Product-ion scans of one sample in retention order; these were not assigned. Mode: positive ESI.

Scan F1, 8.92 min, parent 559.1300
• MZ = 184.8903 h = 2
• MZ = 219.0012 h = 3
• MZ = 357.0688 h = 4
• MZ = 486.4399 h = 2
• MZ = 557.2814 h = 2
• MZ = 559.1309 h = 100

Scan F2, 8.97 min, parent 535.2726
• MZ = 117.0538 h = 2
• MZ = 184.8907 h = 3
• MZ = 436.2650 h = 1
• MZ = 437.2688 h = 3
• MZ = 462.2377 h = 1
• MZ = 463.2806 h = 2
• MZ = 464.2949 h = 2
• MZ = 476.2558 h = 2
• MZ = 477.2648 h = 2
• MZ = 506.2327 h = 2
• MZ = 507.2746 h = 3
• MZ = 509.2920 h = 10
• MZ = 510.2933 h = 2
• MZ = 535.2718 h = 100

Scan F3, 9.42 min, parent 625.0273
• MZ = 477.9901 h = 4
• MZ = 540.0068 h = 13
• MZ = 558.0187 h = 3
• MZ = 622.0289 h = 100
• MZ = 623.0334 h = 19

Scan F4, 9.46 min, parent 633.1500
• MZ = 184.8851 h = 2
• MZ = 226.0480 h = 2
• MZ = 355.0800 h = 3
• MZ = 357.0698 h = 5
• MZ = 557.3188 h = 2
• MZ = 633.1501 h = 100

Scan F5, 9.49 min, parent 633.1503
• MZ = 149.0486 h = 2
• MZ = 184.8876 h = 4
• MZ = 299.0670 h = 2
• MZ = 301.0627 h = 3
• MZ = 357.0713 h = 6
• MZ = 464.2818 h = 3
• MZ = 557.3150 h = 3
• MZ = 631.4545 h = 3
• MZ = 633.1511 h = 100

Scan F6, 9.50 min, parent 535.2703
• MZ = 184.8892 h = 6
• MZ = 434.2289 h = 3
• MZ = 435.2513 h = 6
• MZ = 437.2693 h = 4
• MZ = 447.2171 h = 5
• MZ = 447.2578 h = 3
• MZ = 459.2474 h = 3
• MZ = 460.2693 h = 5
• MZ = 461.2641 h = 4
• MZ = 506.2359 h = 4
• MZ = 507.2776 h = 8
• MZ = 509.2845 h = 10
• MZ = 533.2550 h = 25
• MZ = 535.2701 h = 100

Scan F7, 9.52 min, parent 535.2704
• MZ = 184.8902 h = 6
• MZ = 282.2796 h = 5
• MZ = 437.2755 h = 4
• MZ = 448.2589 h = 3
• MZ = 460.2573 h = 3
• MZ = 463.2761 h = 3
• MZ = 476.2581 h = 3
• MZ = 507.2705 h = 7
• MZ = 508.2803 h = 5
• MZ = 509.2913 h = 7
• MZ = 510.2978 h = 3
• MZ = 518.2343 h = 3
• MZ = 533.2560 h = 14
• MZ = 535.2701 h = 100

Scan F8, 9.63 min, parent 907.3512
• MZ = 184.0752 h = 1
• MZ = 283.0174 h = 1
• MZ = 305.9833 h = 2
• MZ = 515.1973 h = 1
• MZ = 599.4954 h = 1
• MZ = 905.5056 h = 1
• MZ = 907.3496 h = 100

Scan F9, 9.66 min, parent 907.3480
• MZ = 283.0248 h = 2
• MZ = 305.9817 h = 4
• MZ = 904.5120 h = 2
• MZ = 907.3494 h = 100

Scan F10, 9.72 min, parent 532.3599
• MZ = 80.9522 h = 37
• MZ = 158.9642 h = 76
• MZ = 184.8867 h = 66
• MZ = 200.9511 h = 35
• MZ = 447.2212 h = 47
• MZ = 463.2752 h = 35
• MZ = 495.2993 h = 45
• MZ = 532.3592 h = 100

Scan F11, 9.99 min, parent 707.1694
• MZ = 184.0733 h = 3
• MZ = 184.8897 h = 2
• MZ = 216.9239 h = 2
• MZ = 225.0489 h = 2
• MZ = 284.8102 h = 2
• MZ = 355.0722 h = 2
• MZ = 356.0710 h = 2
• MZ = 357.0758 h = 2
• MZ = 427.3149 h = 2
• MZ = 707.1691 h = 100

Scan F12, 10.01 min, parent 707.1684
• MZ = 184.0731 h = 9
• MZ = 184.8872 h = 3
• MZ = 200.9507 h = 2
• MZ = 216.9281 h = 3
• MZ = 342.7718 h = 2
• MZ = 355.0725 h = 2
• MZ = 357.0619 h = 2
• MZ = 358.0647 h = 2
• MZ = 361.0242 h = 2
• MZ = 705.3802 h = 2
• MZ = 707.1676 h = 100

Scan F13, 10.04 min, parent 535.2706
• MZ = 80.9483 h = 12
• MZ = 184.8889 h = 11
• MZ = 206.8939 h = 8
• MZ = 216.9236 h = 6
• MZ = 242.8470 h = 10
• MZ = 282.2808 h = 10
• MZ = 463.2849 h = 6
• MZ = 533.2522 h = 10
• MZ = 535.2691 h = 100

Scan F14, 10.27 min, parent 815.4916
• MZ = 90.9772 h = 2
• MZ = 184.0735 h = 29
• MZ = 185.0777 h = 2
• MZ = 216.9214 h = 5
• MZ = 226.9491 h = 2
• MZ = 342.7737 h = 2
• MZ = 352.7969 h = 2
• MZ = 410.8550 h = 1
• MZ = 419.2452 h = 2
• MZ = 441.3304 h = 3
• MZ = 757.5119 h = 2
• MZ = 758.5192 h = 2
• MZ = 812.6245 h = 1
• MZ = 815.4896 h = 100

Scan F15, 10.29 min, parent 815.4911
• MZ = 158.9668 h = 2
• MZ = 184.0726 h = 26
• MZ = 216.9216 h = 3
• MZ = 226.9505 h = 2
• MZ = 419.2383 h = 2
• MZ = 441.3276 h = 3
• MZ = 815.4919 h = 100

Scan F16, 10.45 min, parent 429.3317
• MZ = 90.9765 h = 18
• MZ = 158.9633 h = 21
• MZ = 184.8903 h = 9
• MZ = 226.9516 h = 9
• MZ = 427.3042 h = 5
• MZ = 429.3302 h = 100

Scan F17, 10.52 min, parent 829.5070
• MZ = 80.9483 h = 3
• MZ = 184.0741 h = 4
• MZ = 200.9498 h = 3
• MZ = 216.9227 h = 8
• MZ = 218.9159 h = 5
• MZ = 226.9487 h = 7
• MZ = 829.5058 h = 100

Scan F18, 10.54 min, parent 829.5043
• MZ = 184.0727 h = 5
• MZ = 216.9225 h = 16
• MZ = 218.9186 h = 7
• MZ = 226.9530 h = 18
• MZ = 829.5078 h = 100

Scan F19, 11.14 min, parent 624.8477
• MZ = 90.9773 h = 10
• MZ = 158.9639 h = 13
• MZ = 216.9236 h = 15
• MZ = 218.9200 h = 8
• MZ = 226.9520 h = 29
• MZ = 477.9942 h = 7
• MZ = 540.0056 h = 15
• MZ = 622.0293 h = 100
• MZ = 623.0341 h = 13

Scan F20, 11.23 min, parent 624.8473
• MZ = 90.9787 h = 3
• MZ = 158.9640 h = 14
• MZ = 216.9222 h = 16
• MZ = 218.9190 h = 8
• MZ = 226.9521 h = 33
• MZ = 354.8960 h = 3
• MZ = 476.0005 h = 4
• MZ = 477.9957 h = 5
• MZ = 540.0062 h = 14
• MZ = 622.0292 h = 100
• MZ = 623.0312 h = 24

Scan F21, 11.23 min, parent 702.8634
• MZ = 90.9768 h = 8
• MZ = 158.9635 h = 16
• MZ = 216.9219 h = 15
• MZ = 226.9510 h = 100
• MZ = 228.9536 h = 3
• MZ = 362.9236 h = 11

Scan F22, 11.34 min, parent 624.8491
• MZ = 90.9760 h = 6
• MZ = 158.9639 h = 17
• MZ = 216.9231 h = 25
• MZ = 218.9222 h = 4
• MZ = 226.9528 h = 41
• MZ = 540.0068 h = 11
• MZ = 558.0092 h = 4
• MZ = 622.0296 h = 100
• MZ = 623.0303 h = 15

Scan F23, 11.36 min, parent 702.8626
• MZ = 80.9497 h = 4
• MZ = 90.9781 h = 10
• MZ = 158.9644 h = 34
• MZ = 197.0811 h = 3
• MZ = 216.9227 h = 10
• MZ = 226.9513 h = 100
• MZ = 228.9556 h = 3
• MZ = 294.9392 h = 4
• MZ = 339.1737 h = 3
• MZ = 362.9251 h = 14
• MZ = 430.9135 h = 5

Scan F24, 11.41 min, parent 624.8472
• MZ = 90.9763 h = 9
• MZ = 158.9635 h = 25
• MZ = 216.9226 h = 24
• MZ = 218.9204 h = 9
• MZ = 226.9516 h = 44
• MZ = 352.9001 h = 3
• MZ = 413.9786 h = 4
• MZ = 475.9985 h = 4
• MZ = 477.9889 h = 4
• MZ = 540.0057 h = 11
• MZ = 622.0283 h = 100
• MZ = 623.0344 h = 21

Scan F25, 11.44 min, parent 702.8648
• MZ = 90.9769 h = 5
• MZ = 158.9634 h = 22
• MZ = 175.0373 h = 3
• MZ = 216.9236 h = 8
• MZ = 226.9520 h = 100
• MZ = 294.9385 h = 5
• MZ = 362.9294 h = 19
• MZ = 430.9192 h = 7

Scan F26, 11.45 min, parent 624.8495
• MZ = 80.9474 h = 3
• MZ = 90.9766 h = 12
• MZ = 158.9642 h = 22
• MZ = 216.9241 h = 28
• MZ = 218.9202 h = 10
• MZ = 226.9512 h = 39
• MZ = 294.9380 h = 3
• MZ = 352.8987 h = 4
• MZ = 455.9922 h = 4
• MZ = 477.9903 h = 8
• MZ = 540.0091 h = 10
• MZ = 558.0230 h = 5
• MZ = 622.0299 h = 100
• MZ = 623.0331 h = 15

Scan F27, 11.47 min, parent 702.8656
• MZ = 90.9771 h = 9
• MZ = 158.9634 h = 23
• MZ = 200.9534 h = 5
• MZ = 216.9241 h = 9
• MZ = 226.9521 h = 100
• MZ = 227.9558 h = 4
• MZ = 294.9378 h = 7
• MZ = 362.9255 h = 14
• MZ = 430.9150 h = 7

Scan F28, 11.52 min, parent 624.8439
• MZ = 90.9767 h = 5
• MZ = 158.9632 h = 17
• MZ = 200.9546 h = 4
• MZ = 216.9222 h = 24
• MZ = 218.9178 h = 8
• MZ = 226.9505 h = 35
• MZ = 415.9716 h = 3
• MZ = 477.9847 h = 4
• MZ = 540.0024 h = 10
• MZ = 622.0256 h = 100
• MZ = 623.0324 h = 15

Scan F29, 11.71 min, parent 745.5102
• MZ = 83.0607 h = 100
• MZ = 84.0644 h = 5
• MZ = 158.9640 h = 7
• MZ = 200.9528 h = 17
• MZ = 216.9230 h = 6
• MZ = 226.9507 h = 28
• MZ = 270.9820 h = 5
• MZ = 336.9224 h = 6
• MZ = 685.4351 h = 7
• MZ = 686.4487 h = 10

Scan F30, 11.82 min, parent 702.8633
• MZ = 90.9771 h = 10
• MZ = 158.9645 h = 29
• MZ = 216.9229 h = 4
• MZ = 226.9517 h = 100
• MZ = 294.9384 h = 5
• MZ = 362.9262 h = 10
• MZ = 430.9137 h = 4

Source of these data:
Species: Kyphosus
Acquired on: maXis
Study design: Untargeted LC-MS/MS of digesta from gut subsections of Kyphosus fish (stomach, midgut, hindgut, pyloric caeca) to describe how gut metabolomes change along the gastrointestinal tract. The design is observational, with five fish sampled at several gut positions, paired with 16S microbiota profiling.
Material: gut digesta
Gut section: hindgut 1
Method: polar C18, ESI positive, DDA, maXis HD
Extract: 50% MeOH/H2O
Study: Fishgut Samples from Kona June 2019
Accession: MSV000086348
